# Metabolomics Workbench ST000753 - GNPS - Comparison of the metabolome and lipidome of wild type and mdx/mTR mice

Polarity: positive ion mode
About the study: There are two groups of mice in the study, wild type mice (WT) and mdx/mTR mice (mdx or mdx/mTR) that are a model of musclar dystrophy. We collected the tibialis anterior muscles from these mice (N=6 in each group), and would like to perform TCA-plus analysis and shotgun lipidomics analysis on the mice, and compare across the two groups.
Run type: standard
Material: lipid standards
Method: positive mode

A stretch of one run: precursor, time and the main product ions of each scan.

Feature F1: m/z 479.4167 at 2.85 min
88.1127/100; 89.1158/24

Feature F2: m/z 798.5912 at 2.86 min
149.0227/14; 167.0332/4; 279.1597/9; 391.2822/100; 798.5855/15

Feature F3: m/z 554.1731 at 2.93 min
207.0321/6; 223.0627/23; 266.9988/14; 281.0503/17; 297.0821/6; 355.0696/56; 371.0989/100; 519.1365/5; 537.1488/10; 554.1755/28

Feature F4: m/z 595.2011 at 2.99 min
59.0622/17; 256.9613/1; 317.1191/8; 490.8753/1; 535.1082/2; 595.2032/100

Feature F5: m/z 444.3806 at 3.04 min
59.0627/31; 185.1176/4; 310.2104/5; 310.2259/2; 427.3728/4; 444.3788/100

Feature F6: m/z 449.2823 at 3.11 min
59.0630/100; 367.2818/19; 389.2643/5; 449.2830/8

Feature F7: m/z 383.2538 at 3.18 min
81.0668/6; 121.0986/5; 157.1068/5; 301.1404/94; 309.2093/38; 323.2253/14; 327.2226/4; 383.2561/100

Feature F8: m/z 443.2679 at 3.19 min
309.2103/94; 383.2463/12; 443.2654/100

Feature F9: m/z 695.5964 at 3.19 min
351.3080/100; 580.5352/24; 695.6008/38

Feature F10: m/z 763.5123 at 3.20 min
309.2107/9; 327.2264/2; 383.2506/7; 401.2602/5; 419.2251/6; 616.4382/1; 635.5044/8; 653.5040/10; 653.5158/3; 690.4696/10; 703.4697/1; 727.5395/25; 763.5159/100

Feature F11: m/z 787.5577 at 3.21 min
309.2115/12; 383.2491/5; 397.2910/3; 401.2559/4; 443.2674/65; 635.4914/4; 653.4954/7; 727.5389/28; 787.5583/100

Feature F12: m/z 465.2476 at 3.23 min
74.0977/64; 75.1001/18; 180.9775/12; 187.0620/10; 208.0361/17; 213.0026/31; 223.0633/16; 257.0310/9; 301.1488/30; 323.2294/41; 340.8915/13; 376.2246/10; 391.2099/100; 404.9139/11; 404.9835/14; 405.2110/36; 405.2316/83; 405.3557/7; 420.9820/7; 430.0888/21; 430.1096/7; 448.1024/29

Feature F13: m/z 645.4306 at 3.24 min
301.1399/100; 367.2766/13

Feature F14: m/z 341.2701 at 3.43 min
59.0623/25; 88.1128/6; 91.0568/13; 99.0084/67; 117.0177/100; 152.0624/36; 165.0692/24; 167.0847/12; 182.0679/9; 215.0245/11; 228.0960/11; 229.0394/51; 229.1416/37; 247.0549/11; 265.0618/14; 280.9382/17; 296.9593/12; 301.1412/17; 304.8983/10; 322.8807/8; 322.8909/10; 323.2264/20

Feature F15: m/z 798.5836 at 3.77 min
149.0226/13; 167.0331/5; 279.1587/7; 391.2840/100; 408.3088/4; 798.5882/16

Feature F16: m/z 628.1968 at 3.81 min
207.0316/4; 223.0627/22; 266.9995/14; 281.0494/15; 297.0827/7; 341.0167/14; 355.0698/76; 371.1001/100; 429.0899/13; 445.1205/27; 593.1532/8; 611.1682/6; 628.1941/78

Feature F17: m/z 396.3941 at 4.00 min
59.0623/93; 88.1110/4; 118.0879/9; 118.1223/11; 284.1678/4; 295.1935/17; 351.3442/12; 355.2158/4; 378.1218/5; 379.2880/11; 396.3934/100

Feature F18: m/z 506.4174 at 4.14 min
88.1128/69; 116.1432/7; 321.1221/6; 377.1877/12; 433.2526/9; 471.2292/7; 471.2945/5; 488.2618/3; 489.3147/19; 489.3616/3; 506.4191/100

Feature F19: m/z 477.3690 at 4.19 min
59.0628/35; 86.0724/2; 149.0210/2; 460.2676/3; 460.2925/3; 477.3683/100

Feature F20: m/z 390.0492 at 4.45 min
88.1114/4; 129.0555/10; 149.0210/39; 167.0295/11; 167.0414/8; 329.8982/29; 348.9881/28; 349.0602/100; 355.2361/16; 371.8949/21; 373.2134/12; 373.3165/17

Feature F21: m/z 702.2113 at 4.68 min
207.0308/2; 223.0623/9; 266.9978/7; 281.0511/11; 297.0823/7; 315.0921/2; 341.0176/17; 355.0702/40; 371.1010/41; 429.0885/29; 445.1194/30; 519.1378/2; 667.1757/11; 702.2090/100

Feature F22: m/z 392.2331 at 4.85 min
149.0229/100; 150.0264/49; 167.0335/15; 168.0366/7; 279.1600/5; 280.1617/9

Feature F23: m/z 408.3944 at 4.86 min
113.1315/4; 149.0224/100; 167.0324/19; 261.1483/5; 279.1583/16; 391.2829/96; 408.3896/4

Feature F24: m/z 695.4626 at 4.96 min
579.5380/4; 580.5373/100; 695.4605/42

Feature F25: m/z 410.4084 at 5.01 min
59.0620/43; 132.1136/4; 132.1371/34; 149.0230/35; 150.0255/30; 151.0294/22; 167.0304/7; 168.0391/5; 169.0367/5; 263.1573/6; 280.1657/5; 281.1637/8; 348.0365/5; 352.3565/6; 357.2043/6; 375.2910/4; 375.3174/4; 392.2332/3; 393.2292/4; 393.2899/65; 393.3507/6; 410.4093/100

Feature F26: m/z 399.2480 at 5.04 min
59.0625/9; 88.1140/2; 101.0961/2; 129.0556/2; 173.0893/2; 175.0170/9; 199.0738/10; 255.1960/5; 256.9668/5; 269.1945/2; 299.1650/18; 317.1075/4; 317.1219/4; 338.8815/4; 338.9703/16; 338.9962/2; 340.3580/10; 380.8869/5; 381.3123/12; 381.3320/5; 382.3734/5; 399.2488/100

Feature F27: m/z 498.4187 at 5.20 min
165.0909/45; 193.0849/26; 211.0956/17; 372.9705/9; 463.3775/100; 481.3911/9; 498.4138/39

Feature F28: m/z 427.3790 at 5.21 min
88.1120/8; 105.0317/9; 121.1056/7; 139.1106/17; 149.0158/11; 149.1033/5; 185.1174/100; 203.1368/6; 226.2250/5; 244.8931/6; 297.2519/14; 315.2563/20; 323.0327/6; 367.0525/8; 409.2479/8; 409.3642/19; 410.4023/10

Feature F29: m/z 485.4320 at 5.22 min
59.0620/33; 59.0839/1; 238.2562/3; 324.2307/2; 425.3238/2; 450.3641/4; 467.3045/2; 468.3745/11; 485.4273/100

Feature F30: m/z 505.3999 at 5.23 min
59.0622/16; 89.0571/1; 115.0873/1; 149.0171/1; 149.0335/1; 174.1406/1; 227.0941/1; 265.1567/1; 370.7392/1; 392.2828/3; 444.9947/3; 445.3089/2; 469.0620/1; 470.3565/4; 487.2441/2; 488.3586/1; 496.8731/2; 496.8965/3; 503.7663/1; 505.3938/100
